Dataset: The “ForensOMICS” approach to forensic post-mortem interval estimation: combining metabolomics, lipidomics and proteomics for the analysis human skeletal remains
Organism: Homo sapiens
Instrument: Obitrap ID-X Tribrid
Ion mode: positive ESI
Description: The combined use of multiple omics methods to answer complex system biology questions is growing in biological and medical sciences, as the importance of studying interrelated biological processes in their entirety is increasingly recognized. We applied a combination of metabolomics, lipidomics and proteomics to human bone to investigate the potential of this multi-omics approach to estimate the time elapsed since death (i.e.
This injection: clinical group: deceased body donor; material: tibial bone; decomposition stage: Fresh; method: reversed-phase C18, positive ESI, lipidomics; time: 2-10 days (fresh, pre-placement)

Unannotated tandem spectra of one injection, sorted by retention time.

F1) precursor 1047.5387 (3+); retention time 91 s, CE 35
171.077 = 8; 173.461 = 100; 227.641 = 4; 242.114 = 5; 242.151 = 4; 268.130 = 7; 270.140 = 5; 276.583 = 5; 410.171 = 7; 423.818 = 6; 549.280 = 6; 550.004 = 5; 641.549 = 6; 774.861 = 5; 971.152 = 7; 1025.818 = 8; 1030.514 = 6; 1036.738 = 5; 1041.536 = 6; 1042.510 = 6; 1047.537 = 60; 1272.667 = 7

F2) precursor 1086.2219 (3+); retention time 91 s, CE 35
169.134 = 5; 171.077 = 8; 173.462 = 100; 188.104 = 6; 209.502 = 6; 283.422 = 5; 457.819 = 6; 979.977 = 6; 999.976 = 6; 1071.044 = 7; 1071.571 = 7; 1086.221 = 38; 1248.164 = 7; 1316.486 = 7; 1661.781 = 7; 1925.774 = 10

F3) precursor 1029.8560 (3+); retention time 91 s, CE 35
171.077 = 46; 173.454 = 38; 173.463 = 100; 215.888 = 16; 226.120 = 22; 268.130 = 20; 299.471 = 20; 366.180 = 17; 412.219 = 17; 414.631 = 17; 608.922 = 19; 645.438 = 20; 805.057 = 18; 1000.483 = 21; 1020.507 = 23; 1029.865 = 89; 1264.127 = 23; 1477.276 = 22

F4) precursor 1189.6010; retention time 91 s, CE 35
115.087 = 8; 116.047 = 6; 127.087 = 7; 143.082 = 11; 144.073 = 8; 171.077 = 23; 266.129 = 10; 268.130 = 12; 308.082 = 11; 386.975 = 9; 480.025 = 10; 486.677 = 11; 492.707 = 11; 551.827 = 12; 745.707 = 12; 803.759 = 12; 1037.549 = 12; 1157.573 = 13; 1189.604 = 100

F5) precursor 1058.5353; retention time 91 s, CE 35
120.081 = 12; 127.087 = 24; 128.071 = 11; 129.103 = 16; 143.082 = 26; 152.016 = 9; 155.082 = 26; 171.076 = 35; 183.077 = 16; 183.150 = 11; 226.119 = 14; 239.112 = 11; 254.150 = 16; 376.040 = 12; 376.071 = 11; 812.325 = 13; 814.897 = 20; 849.071 = 15; 880.428 = 17; 1050.027 = 17; 1058.538 = 100

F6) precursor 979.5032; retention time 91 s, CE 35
110.977 = 6; 120.081 = 7; 122.101 = 6; 123.146 = 7; 127.087 = 13; 129.102 = 14; 135.036 = 7; 143.082 = 9; 171.077 = 14; 178.162 = 8; 200.831 = 9; 240.020 = 9; 242.114 = 14; 268.130 = 13; 361.276 = 10; 395.041 = 10; 420.924 = 10; 501.609 = 10; 578.023 = 10; 667.976 = 10; 935.822 = 11; 979.512 = 100

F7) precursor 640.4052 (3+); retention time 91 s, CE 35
173.459 = 100; 177.112 = 20; 210.428 = 9; 221.139 = 10; 278.100 = 8; 353.694 = 10; 432.621 = 10; 599.713 = 9; 623.512 = 22; 626.829 = 8; 950.637 = 11; 991.531 = 11

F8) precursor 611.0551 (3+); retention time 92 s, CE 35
173.460 = 100; 177.113 = 33; 197.192 = 7; 199.126 = 14; 202.169 = 7; 214.321 = 6; 221.139 = 29; 243.152 = 13; 283.176 = 10; 293.876 = 7; 318.286 = 6; 342.429 = 6; 343.979 = 6; 353.218 = 9; 487.565 = 7; 568.941 = 8; 570.713 = 8; 653.794 = 8; 813.365 = 8; 912.659 = 7; 1595.272 = 11; 1602.673 = 8

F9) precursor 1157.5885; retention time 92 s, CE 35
120.081 = 12; 127.087 = 23; 155.082 = 24; 169.134 = 17; 171.077 = 23; 183.150 = 11; 226.120 = 15; 242.115 = 14; 264.003 = 12; 289.715 = 13; 342.280 = 14; 359.238 = 17; 490.304 = 13; 670.784 = 13; 803.835 = 14; 827.043 = 15; 1157.596 = 100

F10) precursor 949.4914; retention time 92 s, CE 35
128.070 = 11; 143.082 = 15; 155.082 = 21; 171.077 = 33; 189.087 = 14; 226.119 = 17; 274.941 = 13; 285.814 = 14; 291.132 = 14; 448.967 = 14; 535.263 = 15; 754.862 = 19; 949.499 = 100

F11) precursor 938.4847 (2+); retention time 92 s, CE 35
155.082 = 16; 169.134 = 6; 171.076 = 10; 173.453 = 27; 173.463 = 100; 210.125 = 6; 242.150 = 9; 283.140 = 8; 294.157 = 6; 461.230 = 6; 473.629 = 6; 508.930 = 6; 551.782 = 6; 605.312 = 9; 681.353 = 11; 760.383 = 11; 788.889 = 15; 814.646 = 6; 929.967 = 8; 938.490 = 93; 1362.700 = 7; 1575.129 = 7

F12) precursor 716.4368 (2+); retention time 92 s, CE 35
128.071 = 11; 131.071 = 10; 133.086 = 100; 147.342 = 11; 147.352 = 21; 147.362 = 22; 147.372 = 11; 155.082 = 17; 169.134 = 13; 171.076 = 12; 173.462 = 56; 177.113 = 28; 241.217 = 20; 254.115 = 12; 283.176 = 15; 287.149 = 12; 309.192 = 9; 329.269 = 9; 415.256 = 11; 452.216 = 10; 503.308 = 26; 582.859 = 10

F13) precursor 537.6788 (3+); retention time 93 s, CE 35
134.090 = 6; 147.689 = 6; 153.943 = 6; 173.461 = 100; 173.981 = 7; 177.112 = 68; 197.600 = 8; 199.126 = 43; 203.530 = 8; 209.890 = 7; 221.139 = 46; 221.641 = 10; 239.150 = 13; 243.153 = 7; 255.716 = 8; 256.447 = 7; 265.166 = 14; 273.680 = 7; 283.176 = 20; 441.269 = 10; 547.331 = 9; 867.869 = 8

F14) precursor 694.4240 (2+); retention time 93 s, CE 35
127.087 = 17; 133.086 = 100; 155.082 = 15; 171.077 = 17; 173.455 = 56; 173.465 = 77; 177.112 = 44; 224.868 = 12; 226.119 = 19; 239.149 = 28; 268.130 = 13; 283.175 = 19; 331.174 = 15; 375.203 = 14; 387.024 = 11; 630.970 = 12; 751.693 = 11; 838.455 = 13; 863.771 = 12; 905.272 = 12; 1034.578 = 18; 1375.891 = 14

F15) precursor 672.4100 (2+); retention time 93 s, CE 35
133.086 = 100; 173.458 = 96; 177.112 = 34; 193.170 = 12; 199.532 = 11; 221.139 = 14; 222.906 = 10; 235.557 = 11; 239.150 = 20; 241.217 = 24; 268.128 = 13; 288.828 = 10; 342.314 = 12; 371.230 = 18; 389.931 = 12; 402.839 = 13; 415.257 = 14; 459.282 = 63; 473.261 = 17; 608.495 = 12; 762.420 = 18; 765.156 = 12

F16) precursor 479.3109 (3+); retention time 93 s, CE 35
133.086 = 73; 173.453 = 16; 173.462 = 100; 177.113 = 38; 199.126 = 14; 200.131 = 6; 221.139 = 21; 221.640 = 7; 223.571 = 7; 239.150 = 7; 243.152 = 9; 283.176 = 7; 353.218 = 8; 408.095 = 6; 410.295 = 6; 431.449 = 7; 502.074 = 6; 549.505 = 7; 572.218 = 6; 687.942 = 6; 928.552 = 8; 1094.642 = 7

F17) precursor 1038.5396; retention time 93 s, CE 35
115.087 = 17; 127.087 = 15; 129.103 = 13; 143.082 = 15; 155.082 = 29; 160.100 = 14; 171.077 = 22; 222.764 = 15; 242.151 = 21; 437.764 = 17; 655.317 = 20; 1038.542 = 100

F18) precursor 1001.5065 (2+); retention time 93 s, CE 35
158.475 = 5; 161.499 = 5; 171.077 = 15; 172.030 = 5; 173.461 = 100; 182.134 = 5; 206.183 = 6; 208.200 = 5; 223.276 = 6; 226.119 = 11; 242.151 = 7; 268.130 = 10; 286.140 = 9; 339.204 = 8; 423.122 = 7; 426.248 = 8; 883.955 = 8; 1001.512 = 93; 1303.640 = 8; 1945.560 = 7; 1993.271 = 8

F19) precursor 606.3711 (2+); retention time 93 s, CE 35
111.044 = 10; 133.086 = 100; 137.060 = 8; 155.071 = 18; 173.458 = 90; 177.112 = 29; 192.681 = 8; 195.123 = 15; 199.097 = 8; 239.150 = 10; 243.123 = 17; 283.176 = 12; 287.149 = 10; 331.176 = 16; 371.229 = 9; 415.258 = 10; 463.256 = 11; 560.411 = 8; 589.345 = 19; 631.301 = 8; 808.153 = 8; 1158.485 = 11

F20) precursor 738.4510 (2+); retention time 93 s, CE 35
127.087 = 5; 129.102 = 7; 133.086 = 31; 137.060 = 5; 141.880 = 4; 171.077 = 9; 173.457 = 100; 173.467 = 24; 177.113 = 10; 185.421 = 6; 244.470 = 6; 307.285 = 6; 327.204 = 8; 381.385 = 7; 413.009 = 7; 644.128 = 6; 687.541 = 6; 736.769 = 6

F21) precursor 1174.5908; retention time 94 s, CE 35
120.081 = 6; 127.087 = 10; 127.926 = 6; 143.082 = 8; 171.076 = 14; 188.103 = 8; 411.676 = 9; 679.160 = 10; 691.974 = 10; 978.066 = 11; 1174.594 = 100

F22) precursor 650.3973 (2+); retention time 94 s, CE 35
127.087 = 9; 129.103 = 9; 133.086 = 100; 155.082 = 11; 169.133 = 13; 171.077 = 13; 173.456 = 73; 173.466 = 33; 175.097 = 9; 177.112 = 28; 226.156 = 8; 239.149 = 13; 283.176 = 16; 327.202 = 13; 331.178 = 8; 371.229 = 16; 375.204 = 9; 459.283 = 11; 572.401 = 8; 753.440 = 10; 957.537 = 8; 1001.577 = 10

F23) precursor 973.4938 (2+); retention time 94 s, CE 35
155.082 = 8; 169.134 = 7; 171.077 = 23; 173.455 = 37; 173.464 = 53; 226.119 = 10; 268.130 = 9; 341.182 = 6; 357.175 = 6; 358.741 = 6; 458.777 = 6; 676.594 = 6; 816.420 = 5; 817.418 = 7; 951.489 = 7; 973.500 = 100; 1279.023 = 5; 1319.703 = 6; 1624.207 = 6; 1637.535 = 5; 1638.374 = 7; 1669.627 = 6

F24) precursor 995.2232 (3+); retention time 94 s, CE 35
169.135 = 8; 171.077 = 16; 173.457 = 77; 173.466 = 27; 186.124 = 10; 200.282 = 9; 226.119 = 9; 233.166 = 9; 426.248 = 78; 511.636 = 9; 720.722 = 10; 930.471 = 10; 986.498 = 10; 995.216 = 100; 1231.937 = 11; 1279.211 = 35; 1279.708 = 29; 1280.205 = 14; 1280.714 = 11; 1306.702 = 10; 1468.874 = 10; 1821.594 = 11

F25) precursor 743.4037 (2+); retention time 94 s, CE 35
127.087 = 9; 129.102 = 8; 147.350 = 10; 147.360 = 18; 147.371 = 8; 155.082 = 14; 169.134 = 7; 173.461 = 43; 226.119 = 11; 254.151 = 9; 268.130 = 7; 284.125 = 7; 436.222 = 7; 725.831 = 8; 734.873 = 8; 743.401 = 100; 781.430 = 9; 839.454 = 10; 886.024 = 9; 977.565 = 9; 1034.584 = 10; 1035.571 = 10

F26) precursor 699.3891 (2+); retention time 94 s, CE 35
129.102 = 29; 155.082 = 17; 169.133 = 14; 171.077 = 34; 173.457 = 100; 197.129 = 20; 209.878 = 13; 242.151 = 17; 254.115 = 14; 282.145 = 12; 295.699 = 16; 341.183 = 24; 380.225 = 13; 386.612 = 13; 419.285 = 14; 446.612 = 12; 684.071 = 12; 756.304 = 16; 885.324 = 13; 897.713 = 14; 933.487 = 14; 997.543 = 13

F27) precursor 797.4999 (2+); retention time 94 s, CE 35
133.086 = 22; 155.082 = 11; 159.865 = 7; 162.454 = 6; 171.077 = 10; 173.459 = 100; 177.113 = 10; 237.722 = 7; 264.059 = 6; 268.130 = 8; 356.155 = 8; 362.530 = 8; 386.179 = 7; 570.065 = 7; 580.606 = 8; 653.311 = 10; 791.200 = 8; 813.811 = 8; 840.727 = 8; 1394.101 = 9

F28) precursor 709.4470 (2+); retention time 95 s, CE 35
128.340 = 6; 129.102 = 7; 131.070 = 9; 133.086 = 69; 134.090 = 7; 147.746 = 6; 155.082 = 7; 169.134 = 11; 171.077 = 10; 173.457 = 100; 173.466 = 38; 177.112 = 25; 220.061 = 7; 221.139 = 12; 225.483 = 8; 242.151 = 10; 349.888 = 9; 353.217 = 11; 369.849 = 8; 745.838 = 9; 930.016 = 10; 1005.631 = 10

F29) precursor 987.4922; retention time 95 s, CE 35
100.036 = 42; 116.995 = 47; 127.087 = 68; 129.036 = 45; 143.082 = 77; 171.077 = 100; 207.125 = 66; 212.911 = 74; 264.072 = 66; 270.309 = 76; 274.980 = 64; 404.712 = 68; 463.376 = 74

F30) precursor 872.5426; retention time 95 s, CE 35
120.081 = 48; 123.986 = 38; 128.070 = 37; 129.102 = 67; 133.086 = 100; 143.082 = 39; 155.082 = 98; 171.076 = 76; 245.227 = 44; 277.695 = 42; 404.106 = 43; 549.197 = 47; 629.311 = 51

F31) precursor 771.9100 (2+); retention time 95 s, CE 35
155.082 = 22; 169.134 = 16; 171.077 = 13; 173.457 = 100; 173.467 = 16; 199.599 = 9; 226.119 = 17; 242.150 = 9; 254.151 = 15; 268.130 = 9; 283.139 = 9; 293.385 = 9; 416.197 = 13; 419.497 = 10; 422.205 = 9; 771.912 = 77; 841.746 = 12; 913.336 = 10; 938.716 = 11; 1081.072 = 10; 1156.615 = 10; 1456.536 = 10

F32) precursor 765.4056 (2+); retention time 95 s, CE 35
129.103 = 20; 155.082 = 24; 169.134 = 27; 171.077 = 11; 173.455 = 62; 173.464 = 85; 197.129 = 11; 226.119 = 32; 242.150 = 14; 254.114 = 38; 268.130 = 18; 297.156 = 13; 326.134 = 11; 340.201 = 11; 351.169 = 12; 479.227 = 17; 630.347 = 12; 761.897 = 12; 765.414 = 100; 838.452 = 14; 935.505 = 15; 1034.575 = 13

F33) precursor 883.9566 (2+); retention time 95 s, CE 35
155.082 = 18; 169.098 = 7; 171.077 = 14; 173.461 = 84; 185.971 = 7; 197.104 = 8; 210.314 = 8; 212.104 = 7; 212.756 = 7; 219.617 = 8; 226.120 = 22; 228.984 = 7; 242.150 = 10; 245.992 = 7; 263.322 = 8; 439.239 = 10; 773.371 = 9; 803.170 = 9; 853.448 = 10; 866.413 = 10; 883.961 = 100; 1321.711 = 9

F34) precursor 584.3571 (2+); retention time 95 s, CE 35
111.044 = 9; 131.070 = 10; 133.086 = 100; 147.340 = 10; 147.350 = 13; 147.361 = 27; 147.370 = 9; 147.380 = 10; 173.461 = 58; 177.113 = 30; 195.124 = 15; 199.097 = 10; 239.149 = 9; 241.217 = 32; 327.203 = 13; 336.249 = 9; 371.230 = 85; 385.209 = 13; 419.230 = 12; 510.781 = 10; 567.411 = 18; 567.452 = 10

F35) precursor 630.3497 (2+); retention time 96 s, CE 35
127.087 = 33; 128.071 = 14; 129.102 = 17; 133.086 = 16; 141.103 = 13; 155.082 = 28; 169.134 = 42; 171.077 = 12; 173.460 = 92; 197.129 = 18; 226.119 = 29; 226.156 = 17; 254.150 = 22; 284.125 = 14; 630.349 = 100; 781.441 = 19; 782.435 = 11; 878.489 = 11; 935.509 = 26; 936.514 = 12; 1035.582 = 14; 1163.632 = 11

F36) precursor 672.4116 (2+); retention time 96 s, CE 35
127.087 = 10; 133.086 = 65; 169.134 = 10; 171.076 = 8; 173.093 = 9; 173.461 = 100; 177.112 = 18; 226.121 = 10; 232.567 = 8; 241.217 = 9; 242.151 = 11; 255.694 = 9; 279.665 = 9; 283.177 = 10; 327.203 = 10; 357.179 = 11; 443.259 = 10; 445.311 = 10; 459.282 = 20; 480.984 = 9; 488.468 = 9; 601.166 = 8

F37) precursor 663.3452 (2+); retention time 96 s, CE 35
120.081 = 8; 127.087 = 18; 129.103 = 15; 155.082 = 9; 171.077 = 9; 173.459 = 100; 268.130 = 11; 282.147 = 7; 349.905 = 8; 383.142 = 8; 439.205 = 16; 445.344 = 7; 495.268 = 29; 510.785 = 7; 513.246 = 10; 534.776 = 8; 551.330 = 17; 607.392 = 24; 645.339 = 12; 663.352 = 81; 804.887 = 8; 968.469 = 8

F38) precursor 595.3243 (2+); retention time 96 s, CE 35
127.087 = 34; 128.071 = 48; 129.102 = 36; 147.353 = 20; 155.082 = 37; 169.097 = 21; 169.134 = 22; 173.455 = 21; 173.464 = 32; 226.119 = 23; 227.140 = 19; 242.151 = 17; 254.114 = 23; 283.141 = 16; 325.151 = 19; 439.256 = 20; 482.285 = 19; 595.323 = 100; 709.412 = 16; 710.400 = 19; 878.488 = 22; 935.511 = 18

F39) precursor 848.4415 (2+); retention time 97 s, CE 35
155.082 = 10; 169.134 = 8; 171.077 = 6; 173.454 = 17; 173.464 = 37; 226.119 = 11; 242.151 = 5; 250.384 = 5; 254.150 = 5; 268.129 = 5; 297.682 = 5; 325.151 = 6; 482.875 = 5; 493.241 = 5; 533.736 = 5; 570.741 = 6; 578.297 = 7; 720.339 = 6; 797.412 = 5; 831.429 = 7; 848.452 = 100; 1094.570 = 5

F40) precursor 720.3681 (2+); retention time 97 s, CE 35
127.087 = 29; 129.102 = 30; 155.082 = 30; 169.134 = 18; 173.457 = 100; 173.466 = 33; 226.119 = 37; 242.151 = 36; 254.114 = 23; 268.130 = 25; 282.145 = 16; 296.125 = 35; 297.193 = 28; 339.168 = 15; 339.204 = 38; 367.163 = 24; 396.225 = 16; 424.184 = 42; 467.263 = 16; 592.276 = 22; 651.314 = 16; 656.303 = 45

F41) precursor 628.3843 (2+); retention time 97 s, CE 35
113.956 = 6; 119.759 = 6; 125.672 = 6; 128.071 = 8; 133.086 = 41; 155.083 = 6; 168.567 = 6; 169.098 = 8; 173.460 = 100; 177.112 = 17; 196.193 = 8; 215.321 = 8; 226.119 = 8; 239.860 = 7; 241.216 = 15; 284.126 = 14; 284.588 = 8; 312.157 = 10; 415.255 = 19; 611.436 = 12; 809.564 = 8; 909.133 = 10

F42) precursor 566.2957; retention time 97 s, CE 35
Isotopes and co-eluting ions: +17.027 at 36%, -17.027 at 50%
86.097 = 16; 89.060 = 37; 127.087 = 44; 128.071 = 28; 129.103 = 33; 140.071 = 17; 155.082 = 47; 169.098 = 16; 169.134 = 40; 171.077 = 16; 197.093 = 14; 197.129 = 23; 226.120 = 29; 242.150 = 20; 255.756 = 16; 256.188 = 19; 325.152 = 21; 369.903 = 14; 395.194 = 20; 441.469 = 13; 527.397 = 16; 566.300 = 100

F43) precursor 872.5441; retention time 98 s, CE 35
95.053 = 28; 116.125 = 43; 117.078 = 36; 129.102 = 45; 133.086 = 100; 143.944 = 37; 155.082 = 63; 173.130 = 52; 219.845 = 48; 322.833 = 61; 328.687 = 62; 494.950 = 66; 663.743 = 65

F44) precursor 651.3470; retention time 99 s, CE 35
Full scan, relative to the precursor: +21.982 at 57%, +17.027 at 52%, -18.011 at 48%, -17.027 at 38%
83.904 = 42; 86.096 = 87; 89.060 = 75; 93.972 = 39; 98.933 = 40; 110.034 = 41; 127.087 = 93; 129.103 = 48; 133.086 = 49; 155.082 = 100; 184.834 = 41; 202.154 = 48; 278.899 = 49; 367.200 = 67; 374.258 = 53; 430.849 = 44; 647.680 = 45

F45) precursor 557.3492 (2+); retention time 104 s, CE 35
105.070 = 100; 121.065 = 41; 131.070 = 8; 131.086 = 7; 133.086 = 58; 147.081 = 11; 147.348 = 7; 147.358 = 18; 147.368 = 7; 147.378 = 8; 160.108 = 10; 165.091 = 11; 173.461 = 35; 177.112 = 27; 221.138 = 17; 225.127 = 12; 269.154 = 18; 371.229 = 8; 372.233 = 7; 696.438 = 9; 740.463 = 7; 992.602 = 37

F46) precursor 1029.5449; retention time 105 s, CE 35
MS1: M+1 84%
125.012 = 1; 194.878 = 1; 196.183 = 2; 205.007 = 2; 225.832 = 2; 275.768 = 2; 298.282 = 2; 324.085 = 2; 344.806 = 2; 352.770 = 2; 392.459 = 2; 703.458 = 2; 1029.541 = 100

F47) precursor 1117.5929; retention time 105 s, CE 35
144.181 = 2; 195.927 = 2; 216.978 = 2; 279.312 = 2; 281.018 = 2; 300.839 = 2; 1117.596 = 100

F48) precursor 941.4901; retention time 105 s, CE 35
100.883 = 1; 165.030 = 1; 171.077 = 1; 252.134 = 1; 286.123 = 1; 332.995 = 1; 579.030 = 1; 869.794 = 1; 941.488 = 100

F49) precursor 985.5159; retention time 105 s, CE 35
284.714 = 1; 312.828 = 1; 426.754 = 1; 807.710 = 1; 985.515 = 100

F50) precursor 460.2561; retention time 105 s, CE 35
70.065 = 20; 72.081 = 11; 89.060 = 8; 102.103 = 8; 103.075 = 10; 104.070 = 7; 105.070 = 9; 120.081 = 17; 127.087 = 9; 128.071 = 16; 129.103 = 21; 133.086 = 8; 154.954 = 7; 155.860 = 7; 168.022 = 7; 181.877 = 8; 200.140 = 10; 217.139 = 8; 245.157 = 8; 284.127 = 8; 428.192 = 9; 460.255 = 100

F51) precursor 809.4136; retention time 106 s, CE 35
89.060 = 1; 89.933 = 1; 89.936 = 2; 105.070 = 1; 108.016 = 1; 120.081 = 1; 128.051 = 1; 133.086 = 1; 134.129 = 1; 227.201 = 2; 281.009 = 1; 380.155 = 1; 540.998 = 1; 579.524 = 1; 809.409 = 100

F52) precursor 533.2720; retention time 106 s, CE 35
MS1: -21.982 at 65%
84.971 = 3; 86.097 = 3; 89.060 = 8; 120.081 = 6; 129.103 = 3; 133.086 = 7; 143.011 = 3; 254.182 = 3; 278.112 = 4; 284.125 = 5; 434.203 = 4; 533.272 = 100

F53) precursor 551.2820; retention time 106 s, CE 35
72.081 = 15; 77.978 = 9; 86.097 = 14; 89.060 = 26; 100.087 = 20; 112.087 = 13; 118.988 = 11; 120.906 = 9; 127.087 = 23; 128.071 = 22; 129.102 = 12; 172.858 = 9; 253.118 = 16; 270.260 = 10; 310.141 = 34; 310.177 = 11; 423.226 = 17; 514.193 = 12; 526.047 = 11; 541.959 = 11; 551.285 = 100

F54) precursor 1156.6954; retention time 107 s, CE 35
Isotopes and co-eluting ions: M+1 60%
122.042 = 19; 133.086 = 97; 138.886 = 21; 147.081 = 79; 177.113 = 32; 225.128 = 100; 232.120 = 27; 373.218 = 97; 989.056 = 33; 1156.690 = 53

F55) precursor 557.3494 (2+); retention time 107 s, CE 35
105.070 = 100; 118.353 = 10; 121.065 = 42; 133.086 = 87; 147.081 = 15; 148.863 = 10; 157.551 = 9; 165.091 = 15; 173.455 = 73; 173.464 = 95; 177.113 = 23; 189.034 = 11; 205.535 = 11; 221.139 = 18; 269.154 = 21; 291.527 = 12; 371.229 = 26; 372.233 = 21; 516.593 = 14; 540.421 = 27; 992.603 = 41; 1100.917 = 13

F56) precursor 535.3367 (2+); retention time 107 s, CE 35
105.070 = 100; 121.065 = 29; 133.086 = 36; 147.080 = 15; 148.760 = 6; 155.568 = 6; 165.091 = 12; 173.454 = 19; 173.464 = 38; 177.113 = 35; 180.148 = 7; 185.636 = 7; 221.139 = 9; 225.128 = 13; 266.859 = 7; 269.154 = 18; 304.236 = 7; 429.559 = 8; 549.750 = 7; 819.817 = 8; 948.573 = 26; 1037.003 = 7

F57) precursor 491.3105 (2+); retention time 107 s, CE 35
105.070 = 100; 121.065 = 33; 131.086 = 6; 133.086 = 29; 147.081 = 8; 147.355 = 16; 147.365 = 8; 147.375 = 5; 165.092 = 8; 173.461 = 34; 175.097 = 6; 177.113 = 13; 235.975 = 5; 269.155 = 10; 547.328 = 5; 638.992 = 5; 679.411 = 8; 773.912 = 5; 784.008 = 5; 843.490 = 5; 860.522 = 35; 861.524 = 5

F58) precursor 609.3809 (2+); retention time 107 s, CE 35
121.065 = 25; 131.086 = 10; 133.086 = 47; 147.081 = 23; 149.096 = 9; 173.460 = 76; 177.112 = 25; 221.139 = 12; 225.128 = 41; 227.201 = 17; 243.153 = 8; 269.154 = 15; 373.218 = 13; 425.669 = 8; 466.552 = 9; 494.580 = 8; 609.383 = 15; 992.601 = 15; 1079.650 = 12; 1096.663 = 100; 1097.675 = 12; 1118.474 = 9

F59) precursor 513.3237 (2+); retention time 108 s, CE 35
105.070 = 100; 121.065 = 34; 131.070 = 6; 133.086 = 45; 147.080 = 11; 165.091 = 7; 173.458 = 57; 177.112 = 18; 199.126 = 6; 209.118 = 6; 221.139 = 6; 225.128 = 9; 251.145 = 5; 269.153 = 13; 305.245 = 4; 327.202 = 11; 328.204 = 11; 591.359 = 5; 659.884 = 4; 696.441 = 5; 876.857 = 4; 904.547 = 31

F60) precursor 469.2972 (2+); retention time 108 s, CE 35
105.070 = 100; 121.065 = 28; 129.102 = 5; 133.086 = 36; 147.081 = 7; 165.091 = 13; 173.454 = 9; 173.463 = 27; 177.112 = 11; 221.139 = 6; 225.127 = 4; 241.638 = 4; 243.413 = 4; 269.155 = 7; 283.176 = 12; 284.180 = 7; 443.112 = 4; 530.228 = 5; 547.335 = 7; 662.405 = 4; 799.473 = 8; 816.497 = 19

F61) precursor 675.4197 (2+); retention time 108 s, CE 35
121.065 = 18; 133.086 = 63; 144.602 = 14; 147.081 = 21; 149.097 = 14; 173.455 = 65; 173.465 = 74; 177.112 = 28; 225.128 = 48; 226.401 = 15; 227.201 = 100; 227.857 = 11; 245.753 = 12; 246.793 = 12; 269.154 = 20; 294.928 = 14; 302.615 = 12; 313.181 = 12; 340.712 = 13; 584.858 = 14; 633.940 = 13; 1228.740 = 56

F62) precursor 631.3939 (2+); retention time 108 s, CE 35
121.065 = 27; 131.086 = 13; 133.086 = 61; 147.081 = 23; 173.459 = 100; 177.112 = 20; 221.139 = 19; 225.128 = 42; 227.201 = 27; 269.154 = 11; 334.324 = 11; 373.217 = 21; 429.634 = 11; 864.421 = 11; 970.788 = 11; 1036.629 = 13; 1056.535 = 10; 1088.908 = 11; 1096.126 = 10; 1123.661 = 15; 1140.690 = 97; 1141.695 = 28

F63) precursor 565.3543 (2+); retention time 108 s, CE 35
106.073 = 10; 121.065 = 13; 133.086 = 36; 147.081 = 14; 173.461 = 66; 177.112 = 16; 205.275 = 6; 221.139 = 7; 225.128 = 27; 251.145 = 8; 269.154 = 9; 288.804 = 6; 299.122 = 7; 369.726 = 6; 373.219 = 8; 498.212 = 7; 679.504 = 6; 834.526 = 6; 904.547 = 13; 991.586 = 14; 1008.611 = 100; 1009.619 = 26
